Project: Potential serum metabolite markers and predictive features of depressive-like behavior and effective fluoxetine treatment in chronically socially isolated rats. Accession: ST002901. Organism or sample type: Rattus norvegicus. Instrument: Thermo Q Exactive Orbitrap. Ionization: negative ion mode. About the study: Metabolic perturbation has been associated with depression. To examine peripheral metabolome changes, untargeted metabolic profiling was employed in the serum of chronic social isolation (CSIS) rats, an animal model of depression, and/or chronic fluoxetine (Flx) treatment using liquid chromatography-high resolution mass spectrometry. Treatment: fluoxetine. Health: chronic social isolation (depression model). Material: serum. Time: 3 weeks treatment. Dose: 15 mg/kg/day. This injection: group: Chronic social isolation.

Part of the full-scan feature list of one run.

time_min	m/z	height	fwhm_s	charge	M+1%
15.85	122.900	8.3e3	66	-	-
15.90	83.025	7.2e4	155	-	-
15.90	203.104	3.7e4	13	-	-
15.90	202.120	3.2e4	13	-	-
15.90	296.123	2.1e4	13	-	-
15.90	255.108	2.0e4	20	-	-
15.90	186.930	1.1e4	16	-	-
15.90	152.036	1.0e4	33	-	-
15.90	314.008	9.9e3	13	-	-
15.90	152.896	9.4e3	13	-	-
15.96	187.121	4.1e5	23	1	7
15.96	274.141	2.2e5	16	1	12
15.96	89.016	4.8e4	30	-	-
15.96	262.990	1.2e4	13	-	-
16.01	129.057	4.5e5	26	-	-
16.01	126.937	3.8e5	33	-	-
16.01	69.009	1.3e4	181	-	-
16.07	137.037	1.4e5	13	-	-
16.12	154.057	3.9e5	13	-	-
16.12	253.987	3.7e5	13	1	8
16.12	362.875	2.9e5	13	-	-
16.12	217.058	2.3e5	17	-	-
16.12	230.997	2.3e5	20	-	-
16.12	118.042	2.2e5	17	-	-
16.12	187.943	2.1e5	13	-	-
16.12	336.859	1.8e5	13	-	-
16.12	154.055	1.2e5	17	-	-
16.12	294.990	1.1e5	17	-	-
16.12	232.932	1.0e5	13	-	-
16.12	154.053	9.7e4	20	-	-
16.12	363.051	9.3e4	17	-	-
16.12	209.998	8.6e4	13	-	-
16.12	262.998	6.4e4	10	-	-
16.12	151.041	6.3e4	13	-	-
16.12	89.034	5.7e4	17	-	-
16.12	154.084	5.6e4	10	-	-
16.12	190.040	5.2e4	20	-	-
16.12	399.101	5.0e4	17	-	-
16.12	274.012	4.9e4	17	-	-
16.12	123.948	4.9e4	20	-	-
16.12	229.937	4.3e4	23	-	-
16.12	222.038	3.0e4	17	-	-
16.12	81.046	3.0e4	10	-	-
16.12	243.958	2.3e4	20	-	-
16.12	268.042	2.0e4	13	-	-
16.12	99.927	1.8e4	26	-	-
16.12	129.937	1.8e4	20	-	-
16.12	568.362	1.4e4	46	-	-
16.12	185.119	1.4e4	43	-	-
16.12	251.992	1.2e4	13	-	-
16.12	199.027	1.1e4	40	-	-
16.12	78.919	9.7e3	122	-	-
16.17	222.050	4.4e5	17	1	7
16.17	162.071	4.2e5	13	-	-
16.17	318.143	3.9e5	13	-	-
16.17	91.029	2.9e5	112	-	-
16.17	135.031	2.7e5	56	1	5
16.17	340.125	1.8e5	13	-	-
16.17	162.077	1.7e5	13	-	-
16.17	118.082	1.7e5	13	-	-
16.17	133.015	1.4e5	17	-	-
16.17	93.047	1.4e5	13	-	-
16.17	89.047	7.6e4	20	-	-
16.17	231.061	7.1e4	17	-	-
16.17	108.058	7.0e4	13	-	-
16.17	163.067	6.8e4	13	-	-
16.17	163.069	6.3e4	13	-	-
16.17	147.031	6.1e4	23	-	-
16.17	163.082	5.4e4	13	-	-
16.17	508.165	4.4e4	13	-	-
16.17	282.005	4.3e4	13	-	-
16.17	100.058	4.3e4	13	-	-
16.17	244.094	3.7e4	17	-	-
16.17	138.040	3.5e4	13	-	-
16.17	73.030	3.5e4	69	-	-
16.17	284.003	3.4e4	13	-	-
16.17	109.042	3.3e4	20	-	-
16.17	165.079	3.2e4	17	-	-
16.17	192.037	3.2e4	13	-	-
16.17	89.001	3.1e4	20	-	-
16.17	216.136	3.0e4	13	-	-
16.17	327.154	2.9e4	13	-	-
16.17	226.070	2.8e4	13	-	-
16.17	268.055	2.6e4	13	-	-
16.17	115.005	2.5e4	23	-	-
16.17	176.045	2.0e4	17	-	-
16.17	315.967	1.8e4	13	-	-
16.17	171.103	1.6e4	53	-	-
16.17	132.031	1.6e4	39	-	-
16.17	169.088	1.3e4	145	-	-
16.17	127.053	1.3e4	20	-	-
16.17	157.052	1.2e4	118	-	-
16.17	233.155	1.2e4	72	-	-
16.17	88.041	1.2e4	63	-	-
16.17	196.055	1.0e4	23	-	-
16.17	188.057	9.9e3	211	-	-
16.23	212.021	6.8e4	20	-	-
16.23	129.021	4.3e4	63	-	-
16.23	214.018	2.2e4	20	-	-
16.23	334.125	1.2e4	17	-	-
